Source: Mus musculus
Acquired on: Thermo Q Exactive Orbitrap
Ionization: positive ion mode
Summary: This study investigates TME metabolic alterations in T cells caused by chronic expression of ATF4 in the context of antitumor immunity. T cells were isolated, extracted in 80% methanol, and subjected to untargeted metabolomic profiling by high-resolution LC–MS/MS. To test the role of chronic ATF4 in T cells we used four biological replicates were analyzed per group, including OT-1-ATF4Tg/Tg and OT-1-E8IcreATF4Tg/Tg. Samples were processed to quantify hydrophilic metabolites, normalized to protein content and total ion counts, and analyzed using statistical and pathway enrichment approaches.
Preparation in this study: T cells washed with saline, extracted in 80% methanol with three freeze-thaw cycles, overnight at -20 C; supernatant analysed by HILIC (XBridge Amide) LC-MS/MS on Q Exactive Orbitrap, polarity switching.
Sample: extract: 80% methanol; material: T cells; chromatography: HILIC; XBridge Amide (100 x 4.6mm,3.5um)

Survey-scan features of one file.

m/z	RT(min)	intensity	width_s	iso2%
64.0100	12.52	2.5e5	21	-
632.9510	12.52	2.5e5	41	-
803.0170	12.52	2.4e5	20	-
408.0587	12.52	2.1e5	28	-
591.9495	12.52	2.0e5	66	-
791.0247	12.52	1.9e5	23	-
666.9863	12.52	1.9e5	26	-
837.9561	12.52	1.8e5	16	-
586.0798	12.52	1.6e5	46	-
645.9973	12.52	1.6e5	54	-
744.4758	12.52	1.6e5	46	-
108.2496	12.52	1.5e5	54	-
878.9565	12.52	1.3e5	36	-
123.0845	12.52	1.2e5	8	-
226.1185	12.52	1.1e5	15	-
75.5559	12.52	1.1e5	11	-
181.1337	12.52	8.7e4	11	-
732.4957	12.55	4.7e5	25	-
432.9731	12.55	4.5e5	51	-
582.9941	12.55	4.5e5	28	-
743.9748	12.55	4.4e5	49	-
75.4449	12.55	4.3e5	25	-
244.0529	12.55	4.3e5	67	-
66.3325	12.55	4.1e5	39	-
486.4881	12.55	3.8e5	25	-
444.9848	12.55	3.7e5	21	-
422.0741	12.55	3.3e5	56	-
568.9943	12.55	3.0e5	15	-
268.9475	12.55	2.8e5	28	-
75.4437	12.55	2.5e5	25	-
599.9925	12.55	2.3e5	26	-
543.9829	12.55	2.3e5	34	-
691.9943	12.55	2.2e5	36	-
829.0018	12.55	1.7e5	16	-
93.6667	12.55	1.2e5	36	-
78.1072	12.55	1.1e5	18	-
474.5072	12.55	1.1e5	18	-
78.1066	12.55	7.6e4	28	-
785.9792	12.58	5.2e5	48	-
106.0393	12.58	3.3e5	57	-
432.9794	12.58	2.7e5	11	-
584.9835	12.58	2.4e5	25	-
785.4766	12.58	2.3e5	26	-
148.0229	12.58	2.2e5	41	-
392.0273	12.58	1.8e5	57	-
187.0151	12.58	1.7e5	20	-
118.0837	12.58	1.3e5	10	-
310.0246	12.58	9.2e4	16	-
62.4864	12.58	8.6e4	51	-
186.9674	12.60	3.2e5	21	-
187.0264	12.60	2.3e5	21	-
271.9808	12.60	1.8e5	69	-
105.0057	12.60	1.8e5	39	-
78.0314	12.60	1.4e5	57	-
884.0183	12.63	4.9e5	23	-
761.5156	12.63	4.9e5	20	-
418.9884	12.63	4.9e5	51	-
500.9920	12.63	4.3e5	39	-
802.5170	12.63	4.2e5	25	-
843.5175	12.63	3.4e5	26	-
556.5098	12.63	3.4e5	36	-
269.0219	12.63	3.2e5	18	-
650.9939	12.63	2.6e5	31	-
146.0130	12.63	2.6e5	13	-
350.9720	12.63	2.4e5	26	-
272.0059	12.63	2.1e5	62	-
851.0040	12.63	1.8e5	16	-
498.4690	12.63	1.5e5	25	-
84.5549	12.63	1.3e5	31	-
68.9950	12.63	7.8e4	46	-
82.0263	12.66	4.0e5	57	-
845.0215	12.66	4.0e5	48	-
514.9671	12.66	3.8e5	23	-
855.4991	12.66	3.6e5	16	-
814.4979	12.66	3.5e5	20	-
821.9840	12.66	2.7e5	21	-
746.9990	12.66	2.3e5	39	-
884.5203	12.66	2.3e5	23	-
294.9636	12.66	2.3e5	57	-
87.7489	12.66	2.1e5	59	-
147.0158	12.66	2.0e5	67	-
93.6680	12.66	1.9e5	8	-
810.0025	12.66	1.7e5	34	-
210.0502	12.66	1.3e5	16	-
63.1090	12.66	1.1e5	20	-
66.4446	12.66	9.1e4	11	-
186.9653	12.69	2.8e5	20	-
268.9658	12.69	1.8e5	8	-
120.9872	12.69	1.1e5	18	-
160.0345	12.69	9.2e4	15	-
187.0119	12.71	2.4e5	21	-
104.9799	12.71	2.2e5	13	-
104.9994	12.71	1.8e5	16	-
410.9390	12.71	1.4e5	13	-
826.4793	12.71	1.2e5	11	-
472.9394	12.71	1.1e5	8	-
493.9731	12.71	9.7e4	23	-
681.9935	12.71	9.6e4	10	-
344.9839	12.74	1.8e5	12	-
796.9551	12.74	1.7e5	43	-
550.9490	12.74	1.5e5	10	-
562.9284	12.74	1.5e5	10	-
328.9359	12.74	1.0e5	8	-
509.9471	12.74	9.8e4	7	-
144.9847	12.77	4.5e5	16	-
677.9320	12.77	3.9e5	10	-
436.9622	12.77	3.8e5	7	-
600.9689	12.77	2.8e5	10	-
104.0083	12.77	2.6e5	20	-
332.9514	12.77	2.6e5	12	-
268.9149	12.77	1.7e5	13	-
188.9746	12.77	1.7e5	72	-
202.9431	12.77	1.5e5	8	-
286.9512	12.77	1.5e5	15	-
699.9138	12.77	1.4e5	8	-
542.9266	12.77	1.2e5	5	-
426.9876	12.77	1.2e5	12	-
414.9539	12.77	1.2e5	5	-
520.9452	12.77	1.2e5	10	-
169.9801	12.77	1.2e5	15	-
655.9367	12.77	1.1e5	7	-
147.9979	12.80	5.5e5	86	-
272.9568	12.80	4.0e5	15	-
262.9813	12.80	1.8e5	10	-
316.9203	12.80	1.4e5	12	-
398.9230	12.80	1.3e5	7	-
105.0004	12.80	1.2e5	13	-
329.0066	12.80	1.2e5	12	-
246.9330	12.80	1.1e5	15	-
633.9547	12.82	5.4e4	12	-
291.1294	12.85	2.6e5	8	-
222.0048	12.85	2.3e5	27	-
234.9175	12.85	2.1e5	18	-
247.0038	12.85	1.6e5	17	-
313.1113	12.85	1.4e5	7	-
150.9766	12.85	1.1e5	32	-
380.8999	12.85	1.0e5	13	-
105.0463	12.85	7.0e4	24	-
120.9404	12.85	6.5e4	19	-
310.9122	12.85	6.1e4	24	-
358.9180	12.85	5.8e4	17	-
571.9993	12.85	5.7e4	27	-
212.9356	12.85	5.7e4	15	-
553.9503	12.85	5.1e4	10	-
129.1386	12.88	4.8e5	25	-
168.9458	12.88	4.3e5	22	-
112.0869	12.88	2.5e5	22	-
206.0271	12.88	1.4e5	29	-
395.4100	12.88	1.3e5	24	-
510.0070	12.88	1.2e5	24	-
589.9229	12.88	1.1e5	20	-
426.0069	12.88	1.0e5	19	-
195.1602	12.88	9.3e4	65	-
105.1022	12.88	8.8e4	29	-
146.1587	12.88	8.7e4	7	-
226.9302	12.88	8.6e4	25	-
64.0181	12.88	8.2e4	10	-
67.0417	12.88	4.8e4	91	-
250.8914	12.88	4.8e4	22	-
332.8940	12.88	4.7e4	20	-
763.8916	12.88	4.1e4	12	-
200.1756	12.88	3.5e4	46	-
132.0967	12.91	1.9e5	13	-
147.1621	12.91	1.4e5	29	-
274.9358	12.91	1.3e5	20	-
318.8994	12.91	8.3e4	13	-
121.0647	12.91	7.2e4	470	-
186.9120	12.91	6.9e4	22	-
447.9888	12.91	5.5e4	15	-
132.0841	12.91	5.3e4	34	-
132.1205	12.91	3.6e4	13	-
204.9223	12.91	2.9e4	25	-
95.0239	12.91	2.7e4	140	-
78.9556	12.93	2.7e5	39	-
296.9176	12.93	1.6e5	20	-
404.0248	12.93	1.5e5	20	-
218.9430	12.93	8.4e4	32	-
611.9032	12.93	7.4e4	17	-
146.9254	12.93	6.6e4	25	-
213.2071	12.93	4.6e4	19	-
270.8941	12.93	3.8e4	22	-
140.0016	12.93	3.5e4	39	-
90.1107	12.93	3.3e4	7	-
589.0085	12.93	2.8e4	10	-
236.1219	12.93	2.8e4	323	-
526.8825	12.93	2.4e4	13	-
570.9979	12.96	2.1e5	24	-
545.9588	12.96	1.2e5	22	-
222.0547	12.96	1.2e5	58	-
82.0525	12.96	8.6e4	239	-
398.2406	12.96	8.2e4	10	-
184.9198	12.96	7.5e4	31	-
285.1552	12.96	5.9e4	24	-
217.1042	12.96	5.8e4	41	-
546.9986	12.96	5.8e4	25	-
226.9043	12.96	4.5e4	19	-
312.8917	12.96	4.2e4	20	-
248.9121	12.96	4.0e4	29	-
283.0185	12.96	3.2e4	15	-
123.9713	12.96	2.4e4	15	-
